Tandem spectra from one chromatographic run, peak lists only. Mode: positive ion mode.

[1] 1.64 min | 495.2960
|Ion m/z|Abundance|
|---:|---:|
|155.1174|9|
|177.0036|7|
|216.9872|5|
|239.0901|6|
|253.0898|5|
|256.0327|6|
|282.0286|6|
|287.1632|5|
|287.9505|7|
|331.0297|6|
|339.2188|10|
|382.3632|8|
|401.9448|6|
|415.1407|6|
|423.0129|7|
|477.1397|6|
|493.2796|9|
|495.3009|100|

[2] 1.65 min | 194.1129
|Ion m/z|Abundance|
|---:|---:|
|85.0611|25|
|95.0826|33|
|135.0418|100|
|139.9938|33|
|144.0629|49|
|145.0513|24|
|150.0630|43|
|151.9513|33|
|154.9955|32|
|168.9441|33|
|171.0370|53|
|175.0306|32|
|177.0875|28|
|178.0084|47|
|185.0403|28|
|187.9840|42|

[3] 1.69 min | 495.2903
|Ion m/z|Abundance|
|---:|---:|
|112.1123|54|
|155.1243|60|
|171.1546|56|
|237.9724|46|
|243.0928|54|
|249.0934|49|
|263.0692|49|
|277.8859|40|
|302.9359|43|
|362.9658|40|
|415.2610|49|
|417.9086|57|
|426.4317|43|
|443.2811|51|
|455.4737|63|
|467.2737|69|
|493.1648|41|
|493.2735|100|

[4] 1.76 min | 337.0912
|Ion m/z|Abundance|
|---:|---:|
|195.9590|67|
|200.9110|79|
|207.0925|61|
|218.0123|70|
|248.9305|79|
|261.0265|67|
|278.1789|100|
|286.2111|82|
|287.1553|70|
|295.1130|64|
|300.0177|64|
|302.9499|82|
|307.9691|97|
|317.6609|76|
|319.1914|76|
|320.1080|94|
|331.2153|61|
|335.1477|82|

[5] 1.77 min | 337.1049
|Ion m/z|Abundance|
|---:|---:|
|177.0325|4|
|182.9748|6|
|195.0656|4|
|206.1161|4|
|206.9131|4|
|207.1273|5|
|217.9820|6|
|236.0809|4|
|251.9951|6|
|268.1223|4|
|278.9918|5|
|290.0926|4|
|293.9633|5|
|297.0848|5|
|316.9942|5|
|321.1129|5|
|330.9137|5|
|337.1043|100|

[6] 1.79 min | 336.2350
|Ion m/z|Abundance|
|---:|---:|
|97.9926|21|
|100.0768|32|
|149.0536|20|
|158.0747|22|
|203.1212|26|
|204.0593|29|
|206.1215|57|
|215.0869|26|
|220.1421|18|
|234.1238|24|
|243.0179|32|
|272.1172|18|
|290.1821|21|
|291.9070|24|
|307.1529|30|
|329.2036|36|
|331.2134|23|
|336.2331|100|

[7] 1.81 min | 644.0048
|Ion m/z|Abundance|
|---:|---:|
|173.0985|8|
|241.0334|8|
|248.0869|7|
|285.9427|7|
|391.9882|7|
|402.8737|7|
|408.8348|7|
|413.8793|7|
|471.5201|9|
|483.0656|7|
|508.1189|11|
|508.2183|7|
|562.0472|11|
|564.5046|7|
|570.6111|7|
|594.4359|7|
|622.0422|8|
|644.0099|100|

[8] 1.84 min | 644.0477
|Ion m/z|Abundance|
|---:|---:|
|288.1466|69|
|379.0764|82|
|395.8640|62|
|399.2173|67|
|433.4443|87|
|445.5199|97|
|480.9361|62|
|497.2804|80|
|501.4108|100|
|512.5647|59|
|526.2969|90|
|546.4562|67|
|561.9913|62|
|562.9445|59|
|579.3810|67|
|600.2416|77|
|604.0658|72|
|641.0000|72|

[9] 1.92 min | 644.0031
|Ion m/z|Abundance|
|---:|---:|
|82.0723|5|
|176.0809|6|
|214.9315|5|
|276.1125|9|
|278.0756|7|
|371.2575|8|
|393.9429|5|
|444.0566|6|
|461.4989|7|
|508.5611|7|
|535.4988|6|
|564.5042|6|
|577.8000|5|
|582.0211|7|
|585.2260|9|
|641.0048|6|
|641.4902|13|
|644.0086|100|

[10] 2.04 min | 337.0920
|Ion m/z|Abundance|
|---:|---:|
|126.0544|92|
|184.1027|64|
|196.1284|64|
|201.0537|61|
|201.1180|86|
|223.0461|89|
|227.9857|64|
|248.9722|75|
|259.0298|86|
|261.0444|86|
|278.8488|64|
|288.8262|100|
|296.8777|75|
|298.9252|64|
|303.9400|64|
|311.1907|67|
|315.0095|100|
|331.2187|94|

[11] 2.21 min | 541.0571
|Ion m/z|Abundance|
|---:|---:|
|116.0470|4|
|129.1410|4|
|155.0618|3|
|156.0100|33|
|157.0177|5|
|175.1177|4|
|200.0313|4|
|228.1300|4|
|243.9406|3|
|271.0325|100|
|272.0343|18|
|273.0219|8|
|295.9623|4|
|345.0014|6|
|407.0773|3|
|422.4618|4|
|529.7565|4|
|538.2546|4|

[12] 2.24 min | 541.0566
|Ion m/z|Abundance|
|---:|---:|
|156.0116|82|
|221.0169|8|
|242.9584|8|
|243.1461|7|
|271.0316|100|
|272.0389|16|
|273.0245|12|
|286.0595|9|
|344.9959|8|
|352.8408|7|
|372.8813|7|
|379.1531|8|
|397.9224|8|
|448.3885|8|
|470.7529|7|
|515.9371|8|
|519.4891|8|
|539.1850|7|

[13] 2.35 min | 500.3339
|Ion m/z|Abundance|
|---:|---:|
|112.1097|42|
|129.1402|31|
|136.0795|15|
|206.1161|28|
|215.1397|17|
|217.1163|13|
|277.1928|17|
|303.1694|13|
|331.1229|13|
|414.4523|13|
|442.2385|13|
|442.2680|22|
|468.2713|15|
|496.3077|15|
|497.2214|17|
|497.2599|15|
|497.3057|100|
|498.3052|35|

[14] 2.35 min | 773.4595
|Ion m/z|Abundance|
|---:|---:|
|425.2650|8|
|433.5325|7|
|466.2686|16|
|467.2600|7|
|495.2350|7|
|495.2934|100|
|496.3089|40|
|562.9897|7|
|565.5405|7|
|574.1140|8|
|625.8572|7|
|626.9503|7|
|630.6328|7|
|650.4163|8|
|682.3622|8|
|694.7307|7|
|706.9506|8|
|771.7159|7|

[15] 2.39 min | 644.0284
|Ion m/z|Abundance|
|---:|---:|
|225.0401|57|
|229.0746|67|
|283.9019|62|
|375.0340|57|
|420.6714|74|
|421.1377|64|
|441.0011|71|
|446.1296|69|
|461.4545|79|
|470.0403|62|
|485.7953|57|
|493.5779|62|
|506.0091|76|
|513.2059|71|
|521.0878|62|
|528.1130|60|
|531.2863|100|
|640.9937|83|

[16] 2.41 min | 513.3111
|Ion m/z|Abundance|
|---:|---:|
|126.0527|10|
|129.1378|13|
|155.1173|32|
|169.1361|15|
|208.0348|10|
|213.1244|12|
|251.0725|30|
|252.0678|17|
|271.0940|12|
|302.1781|10|
|311.0913|18|
|351.1634|10|
|368.1393|12|
|369.1504|13|
|439.2175|22|
|495.3157|10|
|510.2379|14|
|513.3035|100|

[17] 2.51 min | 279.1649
|Ion m/z|Abundance|
|---:|---:|
|86.0933|8|
|87.1033|8|
|120.0809|100|
|121.0855|14|
|125.0979|10|
|132.1062|10|
|147.0431|7|
|174.0569|9|
|184.9787|8|
|195.0262|7|
|210.9498|7|
|233.1660|8|
|237.0693|8|
|240.9253|9|
|256.0454|7|
|257.8998|9|
|262.9308|9|
|266.0695|7|

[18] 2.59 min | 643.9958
|Ion m/z|Abundance|
|---:|---:|
|124.1159|71|
|129.1361|65|
|215.1448|77|
|244.1247|69|
|301.3299|69|
|347.0951|62|
|376.8625|77|
|416.3349|67|
|421.9664|77|
|426.4752|67|
|481.0788|100|
|507.2076|60|
|507.9106|69|
|521.9626|98|
|582.4744|67|
|583.2032|65|
|640.9974|65|
|642.0213|75|

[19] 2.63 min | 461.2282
|Ion m/z|Abundance|
|---:|---:|
|86.0967|16|
|100.0577|10|
|115.0821|9|
|123.0524|8|
|189.0555|7|
|201.0944|8|
|248.1476|8|
|253.0817|9|
|285.1042|11|
|312.0896|8|
|318.1685|9|
|321.9121|7|
|327.1312|17|
|373.1664|8|
|402.8056|7|
|415.2229|16|
|443.2277|13|
|461.2300|100|

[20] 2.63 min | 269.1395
|Ion m/z|Abundance|
|---:|---:|
|88.0355|10|
|99.0368|8|
|110.0720|6|
|117.9942|8|
|149.0566|7|
|155.0027|9|
|156.0167|11|
|170.9664|9|
|173.0113|7|
|183.0921|8|
|195.9902|8|
|199.0758|9|
|208.0853|7|
|222.0515|10|
|223.0203|10|
|223.0980|7|
|252.1715|8|
|269.1425|100|

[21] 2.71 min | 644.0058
|Ion m/z|Abundance|
|---:|---:|
|151.1219|9|
|162.0952|8|
|257.9096|9|
|294.0652|8|
|303.1048|11|
|342.9848|9|
|350.0185|8|
|396.1325|9|
|456.0692|9|
|508.8266|10|
|509.4149|8|
|519.4446|12|
|536.9174|10|
|564.0370|10|
|564.1298|9|
|575.9205|10|
|609.2537|9|
|644.0134|100|

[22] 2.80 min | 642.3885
|Ion m/z|Abundance|
|---:|---:|
|122.0615|72|
|163.0715|58|
|214.1502|72|
|225.0769|58|
|229.1025|62|
|288.9872|70|
|323.2936|64|
|425.2113|78|
|426.0792|58|
|452.1634|56|
|458.4093|66|
|530.5520|56|
|532.2868|64|
|553.5354|60|
|594.7554|58|
|599.3906|62|
|602.0241|72|
|642.3899|100|

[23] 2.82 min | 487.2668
|Ion m/z|Abundance|
|---:|---:|
|142.0957|24|
|180.0767|40|
|181.0835|20|
|197.1034|100|
|223.1117|11|
|242.9409|13|
|261.1214|13|
|263.0611|15|
|269.2132|14|
|319.1784|17|
|371.9606|13|
|393.2414|12|
|398.4353|11|
|409.7142|12|
|440.9333|14|
|476.7632|11|
|484.7208|16|
|487.2627|92|

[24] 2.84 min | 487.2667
|Ion m/z|Abundance|
|---:|---:|
|142.0959|28|
|162.0670|13|
|180.0753|34|
|197.1042|100|
|198.1152|11|
|278.9188|12|
|319.1811|12|
|339.0839|10|
|346.1776|9|
|370.1441|10|
|379.9035|11|
|381.1007|11|
|404.3957|10|
|422.1435|9|
|436.7265|11|
|476.2069|10|
|485.2556|17|
|487.2703|90|

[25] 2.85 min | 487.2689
|Ion m/z|Abundance|
|---:|---:|
|140.0880|10|
|142.0952|13|
|162.0920|14|
|180.0777|43|
|197.1024|100|
|198.1002|19|
|215.1375|23|
|272.1630|12|
|319.1771|28|
|322.1787|12|
|338.0676|12|
|344.1626|14|
|361.1745|17|
|362.1777|11|
|378.1590|12|
|477.1763|12|
|485.2543|13|
|487.2666|99|

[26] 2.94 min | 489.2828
|Ion m/z|Abundance|
|---:|---:|
|136.0516|7|
|142.0967|31|
|162.0681|9|
|162.0909|9|
|180.0773|47|
|181.0819|7|
|197.1044|68|
|206.0831|8|
|223.1090|22|
|265.0130|7|
|273.1325|8|
|345.1609|13|
|463.4960|7|
|476.4023|7|
|486.2529|8|
|487.2550|14|
|487.3023|7|
|489.2817|100|

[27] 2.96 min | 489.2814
|Ion m/z|Abundance|
|---:|---:|
|142.0974|32|
|162.0931|6|
|180.0496|4|
|180.0766|40|
|181.0785|11|
|197.1036|100|
|198.1053|15|
|223.1069|10|
|224.1035|6|
|249.0769|4|
|281.1830|4|
|319.1746|5|
|394.1365|4|
|408.9954|4|
|448.1223|5|
|485.2524|4|
|487.2507|4|
|489.2813|97|

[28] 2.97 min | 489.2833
|Ion m/z|Abundance|
|---:|---:|
|110.0739|4|
|142.0965|24|
|180.0770|40|
|197.1038|100|
|198.1023|5|
|206.0594|5|
|206.0822|6|
|223.1077|5|
|286.9420|4|
|316.1526|5|
|317.6668|5|
|348.9359|4|
|349.8492|4|
|386.8407|4|
|399.0201|5|
|432.9884|5|
|487.2691|7|
|489.2815|93|

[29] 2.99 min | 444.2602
|Ion m/z|Abundance|
|---:|---:|
|86.0950|20|
|87.0567|11|
|94.0082|12|
|154.0962|67|
|155.1039|12|
|180.1039|22|
|217.0992|13|
|227.0828|10|
|279.1797|14|
|319.1319|13|
|319.1700|30|
|349.0074|11|
|350.7483|9|
|390.9092|9|
|408.9871|12|
|441.2036|10|
|442.2176|28|
|444.2557|100|

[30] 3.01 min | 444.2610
|Ion m/z|Abundance|
|---:|---:|
|142.0990|29|
|154.0966|58|
|155.1021|29|
|176.1059|13|
|180.1051|17|
|217.0965|15|
|231.1692|11|
|273.0215|13|
|318.1664|14|
|319.1761|55|
|319.2171|12|
|320.1794|15|
|324.1339|17|
|374.8761|12|
|427.1182|14|
|442.2154|21|
|442.3033|13|
|444.2595|100|

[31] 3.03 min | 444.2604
|Ion m/z|Abundance|
|---:|---:|
|154.0972|32|
|175.0865|5|
|186.1072|7|
|215.1251|7|
|216.0943|8|
|218.0841|6|
|218.1309|7|
|226.0787|9|
|228.1133|9|
|259.1539|14|
|284.0140|6|
|300.1509|6|
|316.0381|7|
|318.1687|100|
|319.1732|29|
|320.1778|11|
|442.2467|52|
|444.2617|20|

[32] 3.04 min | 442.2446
|Ion m/z|Abundance|
|---:|---:|
|154.0965|35|
|155.1023|7|
|217.0952|7|
|218.0786|11|
|231.1031|8|
|259.1506|10|
|260.9373|6|
|273.1270|10|
|274.1395|8|
|303.1628|5|
|311.9507|5|
|318.1678|100|
|319.1721|46|
|347.7419|5|
|349.9634|5|
|419.2061|5|
|440.2233|5|
|442.2383|38|

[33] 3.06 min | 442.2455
|Ion m/z|Abundance|
|---:|---:|
|124.0789|4|
|154.0972|18|
|155.1011|6|
|174.1047|5|
|193.0764|5|
|201.1198|5|
|210.1112|5|
|259.1573|6|
|273.1341|21|
|303.6754|5|
|317.1564|11|
|317.9874|5|
|318.1679|100|
|319.1726|32|
|396.9544|5|
|399.0668|5|
|426.7105|5|
|442.2442|56|

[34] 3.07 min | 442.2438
|Ion m/z|Abundance|
|---:|---:|
|154.0945|22|
|157.0729|8|
|167.9735|8|
|187.0837|8|
|191.1232|8|
|218.0805|12|
|286.6870|10|
|288.1505|11|
|300.1413|12|
|309.2490|9|
|316.8922|8|
|318.1698|100|
|319.1708|26|
|331.1150|8|
|365.7212|8|
|369.3201|9|
|434.0683|9|
|442.2484|41|

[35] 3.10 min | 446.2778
|Ion m/z|Abundance|
|---:|---:|
|137.0609|38|
|138.0651|6|
|154.0971|100|
|155.1119|5|
|179.0653|6|
|180.1065|12|
|208.0965|6|
|242.8588|5|
|250.1449|32|
|267.1686|17|
|268.1746|7|
|269.1855|5|
|299.1702|5|
|303.1890|6|
|316.9543|5|
|406.1920|5|
|408.4872|6|
|446.2726|90|

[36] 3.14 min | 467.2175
|Ion m/z|Abundance|
|---:|---:|
|110.0730|82|
|168.9499|69|
|194.0737|67|
|202.1419|67|
|245.0496|82|
|247.0677|87|
|257.0641|100|
|267.9766|69|
|282.9778|74|
|298.1803|79|
|322.0270|77|
|350.0962|72|
|356.0670|95|
|409.0938|72|
|427.0737|82|
|440.2242|72|
|452.1902|69|
|454.5088|79|

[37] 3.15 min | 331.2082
|Ion m/z|Abundance|
|---:|---:|
|149.0601|12|
|159.1213|6|
|162.0877|7|
|185.1087|6|
|204.1336|5|
|250.0595|8|
|252.9972|6|
|268.0313|7|
|268.1302|6|
|276.1197|6|
|280.1493|8|
|280.9964|6|
|290.9101|6|
|303.1689|8|
|318.3204|7|
|322.9871|6|
|329.2001|12|
|331.2090|100|

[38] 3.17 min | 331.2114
|Ion m/z|Abundance|
|---:|---:|
|149.0582|86|
|162.0473|43|
|182.9882|35|
|186.0021|35|
|198.0787|35|
|201.1464|52|
|208.1107|40|
|213.9986|89|
|246.0070|48|
|265.1381|45|
|268.1722|35|
|284.1905|45|
|284.2174|38|
|295.1921|69|
|301.0031|37|
|307.1997|38|
|327.0900|69|
|329.2060|100|

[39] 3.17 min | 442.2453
|Ion m/z|Abundance|
|---:|---:|
|84.0425|6|
|174.1042|10|
|177.0617|12|
|184.1244|7|
|250.1450|24|
|265.8207|6|
|273.1381|19|
|274.1545|8|
|274.1759|11|
|318.1705|100|
|319.1722|35|
|320.1807|10|
|328.1158|6|
|331.6506|8|
|358.6926|6|
|377.9666|9|
|383.9574|7|
|442.2408|84|

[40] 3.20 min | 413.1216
|Ion m/z|Abundance|
|---:|---:|
|81.0316|7|
|145.0281|6|
|156.0747|7|
|166.1027|8|
|172.0740|6|
|214.1182|10|
|218.0796|7|
|258.0668|7|
|281.0490|6|
|289.9055|7|
|336.3713|7|
|336.6862|7|
|337.1852|8|
|378.2026|8|
|378.2440|8|
|397.1864|7|
|410.2091|8|
|413.1165|100|

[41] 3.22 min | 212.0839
|Ion m/z|Abundance|
|---:|---:|
|84.9577|2|
|89.1033|2|
|107.0423|3|
|121.0663|10|
|128.9858|4|
|133.0892|3|
|148.0769|4|
|149.0572|4|
|149.0746|3|
|177.0651|3|
|185.0650|3|
|187.0103|2|
|189.0757|2|
|202.0841|3|
|202.1256|3|
|203.0759|5|
|205.0175|14|
|212.0827|100|

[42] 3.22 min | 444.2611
|Ion m/z|Abundance|
|---:|---:|
|154.0987|3|
|157.0732|3|
|190.0831|2|
|201.1087|3|
|217.0965|16|
|218.0990|2|
|232.1157|3|
|259.1557|6|
|261.1243|4|
|262.1278|2|
|301.1675|3|
|302.1493|4|
|318.1670|7|
|319.1767|76|
|320.1513|3|
|320.1799|9|
|385.4120|2|
|444.2607|100|

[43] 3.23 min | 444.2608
|Ion m/z|Abundance|
|---:|---:|
|140.0811|3|
|154.0999|2|
|158.0816|2|
|175.1104|3|
|180.1020|2|
|217.0976|17|
|233.1300|2|
|246.1439|2|
|261.1218|4|
|273.1403|3|
|302.1480|4|
|303.1631|2|
|318.1668|4|
|319.1270|3|
|319.1771|83|
|320.1799|13|
|321.1851|2|
|444.2626|100|

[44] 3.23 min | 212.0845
|Ion m/z|Abundance|
|---:|---:|
|84.9585|4|
|107.0489|9|
|107.0949|6|
|121.0656|4|
|147.9383|4|
|148.0520|7|
|149.0670|9|
|159.1195|4|
|160.0507|8|
|195.0187|4|
|195.9716|6|
|197.1612|5|
|201.0421|4|
|201.0723|5|
|201.0972|6|
|205.0165|6|
|206.0288|4|
|212.0838|100|

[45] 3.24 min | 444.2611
|Ion m/z|Abundance|
|---:|---:|
|126.0904|2|
|154.0995|3|
|157.0751|1|
|190.0888|1|
|199.0823|1|
|210.1920|2|
|212.1194|2|
|217.0965|13|
|231.1108|1|
|232.1451|1|
|261.1230|2|
|302.1517|4|
|318.1744|5|
|319.1765|60|
|320.1797|12|
|388.4058|1|
|389.9319|1|
|444.2604|100|

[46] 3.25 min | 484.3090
|Ion m/z|Abundance|
|---:|---:|
|86.0950|9|
|123.0313|7|
|143.1293|9|
|150.0937|7|
|165.0617|10|
|177.0781|8|
|221.0059|7|
|244.9906|7|
|253.0838|8|
|340.2044|7|
|341.1170|13|
|350.1656|7|
|375.0445|8|
|397.7352|8|
|438.3048|17|
|441.3096|7|
|447.1090|7|
|484.3041|100|

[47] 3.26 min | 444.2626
|Ion m/z|Abundance|
|---:|---:|
|131.0727|1|
|154.0976|2|
|171.0944|2|
|201.1011|3|
|217.0989|8|
|218.0982|2|
|232.1150|1|
|261.1222|3|
|302.1484|2|
|318.1663|6|
|319.1761|40|
|320.1788|9|
|361.4261|2|
|362.9725|1|
|403.3098|2|
|414.0706|1|
|441.3147|2|
|444.2604|100|

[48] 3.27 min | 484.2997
|Ion m/z|Abundance|
|---:|---:|
|110.0732|11|
|129.1006|9|
|240.0588|18|
|245.9284|11|
|291.1568|13|
|353.1280|11|
|378.1551|10|
|379.1145|14|
|395.1544|11|
|397.0123|9|
|413.8306|9|
|422.8753|10|
|437.1460|10|
|438.2971|19|
|438.4170|10|
|443.4339|13|
|466.2883|23|
|484.2995|100|

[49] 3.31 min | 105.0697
|Ion m/z|Abundance|
|---:|---:|
|79.0562|19|
|105.0695|100|

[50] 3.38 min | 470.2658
|Ion m/z|Abundance|
|---:|---:|
|278.0207|9|
|285.1588|12|
|290.0381|10|
|334.0594|12|
|340.1095|10|
|343.1626|20|
|344.1700|45|
|345.1808|39|
|351.9899|10|
|382.1785|10|
|401.7583|11|
|426.8916|9|
|427.9164|11|
|438.1435|11|
|468.1876|12|
|468.2543|26|
|468.2998|10|
|470.2626|100|

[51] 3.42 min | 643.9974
|Ion m/z|Abundance|
|---:|---:|
|159.0928|67|
|177.1186|74|
|289.0413|65|
|387.9871|67|
|392.2200|70|
|396.1808|65|
|409.4783|80|
|417.9198|65|
|440.2345|65|
|446.7325|70|
|491.0485|65|
|512.7386|63|
|513.4923|83|
|540.9675|80|
|549.1010|74|
|557.0686|67|
|572.4253|100|
|582.1363|72|

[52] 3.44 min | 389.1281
|Ion m/z|Abundance|
|---:|---:|
|121.0627|11|
|127.0114|10|
|149.0598|37|
|161.0565|20|
|175.0483|9|
|177.0588|9|
|195.0644|55|
|196.0697|17|
|203.0512|14|
|203.0740|11|
|204.0759|10|
|240.0708|9|
|283.0961|16|
|311.0917|25|
|322.9239|8|
|371.1089|100|
|372.1159|43|
|380.1274|10|

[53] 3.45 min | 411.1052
|Ion m/z|Abundance|
|---:|---:|
|86.0967|8|
|129.0597|8|
|131.0473|12|
|154.9790|8|
|204.0097|7|
|221.0554|8|
|259.1767|7|
|262.9961|9|
|265.1531|8|
|270.0394|7|
|289.0292|9|
|362.0609|9|
|363.2616|8|
|364.2773|11|
|370.0435|7|
|370.8793|13|
|409.2005|8|
|411.1025|100|

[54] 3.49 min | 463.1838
|Ion m/z|Abundance|
|---:|---:|
|180.0556|14|
|181.0369|9|
|274.9841|10|
|277.9654|10|
|331.0261|9|
|334.6866|9|
|339.9308|10|
|359.2464|10|
|369.0316|10|
|375.0329|11|
|402.8466|11|
|440.1894|10|
|441.1560|10|
|445.6523|10|
|445.7505|10|
|457.2312|11|
|459.0120|11|
|463.1789|100|

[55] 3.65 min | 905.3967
|Ion m/z|Abundance|
|---:|---:|
|86.0939|3|
|293.1206|4|
|351.0838|3|
|474.1749|3|
|475.5054|4|
|513.1743|3|
|561.0485|3|
|597.2277|6|
|608.9897|4|
|611.2303|4|
|639.1491|3|
|641.6969|3|
|668.5922|4|
|759.6218|3|
|763.1218|3|
|843.4705|3|
|893.9660|3|
|905.3960|100|

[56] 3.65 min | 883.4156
|Ion m/z|Abundance|
|---:|---:|
|137.0565|10|
|256.0623|8|
|293.1582|11|
|298.1105|13|
|315.1320|10|
|323.0932|100|
|324.1014|19|
|423.1718|13|
|439.1864|18|
|440.1975|19|
|493.1937|13|
|589.2714|12|
|617.2480|32|
|618.2632|15|
|640.7360|8|
|642.9144|8|
|881.4584|8|
|883.4040|36|

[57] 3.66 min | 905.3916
|Ion m/z|Abundance|
|---:|---:|
|84.8965|5|
|362.0927|4|
|436.9741|4|
|484.3497|4|
|549.1115|6|
|566.6781|5|
|610.0904|6|
|627.5370|4|
|647.7656|4|
|661.9904|4|
|721.7284|5|
|770.8385|4|
|827.1493|4|
|852.4400|4|
|889.3669|4|
|902.3923|5|
|903.3659|4|
|905.3925|100|

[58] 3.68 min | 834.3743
|Ion m/z|Abundance|
|---:|---:|
|153.0613|12|
|180.1013|100|
|181.1042|16|
|190.8979|13|
|296.0533|10|
|413.1290|13|
|429.4400|11|
|529.7454|10|
|530.1911|14|
|530.2196|19|
|587.0827|10|
|617.0242|11|
|625.8457|12|
|638.6619|15|
|643.9907|10|
|752.5801|12|
|825.1662|11|
|834.3864|13|

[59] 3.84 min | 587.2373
|Ion m/z|Abundance|
|---:|---:|
|136.0745|15|
|152.0680|10|
|156.0818|10|
|201.0557|38|
|212.1388|10|
|256.0615|18|
|299.1112|15|
|315.1336|30|
|316.1390|13|
|318.1647|15|
|343.1650|74|
|344.1741|32|
|423.1683|10|
|442.5075|12|
|463.2047|20|
|464.2095|15|
|466.2408|13|
|587.2370|100|

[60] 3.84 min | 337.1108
|Ion m/z|Abundance|
|---:|---:|
|143.0859|4|
|165.0896|5|
|167.0123|4|
|171.1090|4|
|183.1222|5|
|216.9922|4|
|232.9270|4|
|238.8721|4|
|242.9213|5|
|273.1613|5|
|294.0833|5|
|302.0464|4|
|306.1920|4|
|317.1263|4|
|321.0272|4|
|326.1546|11|
|333.1185|4|
|337.1066|100|

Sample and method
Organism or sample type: Homo sapiens
Acquired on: impact
Study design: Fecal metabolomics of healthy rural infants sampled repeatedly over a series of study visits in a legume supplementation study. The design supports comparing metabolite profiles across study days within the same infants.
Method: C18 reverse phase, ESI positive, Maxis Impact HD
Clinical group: healthy
Time: day 12
Material: feces
Extract: ethanol-water (9:1)
Title: Malawi Legume Study
Repository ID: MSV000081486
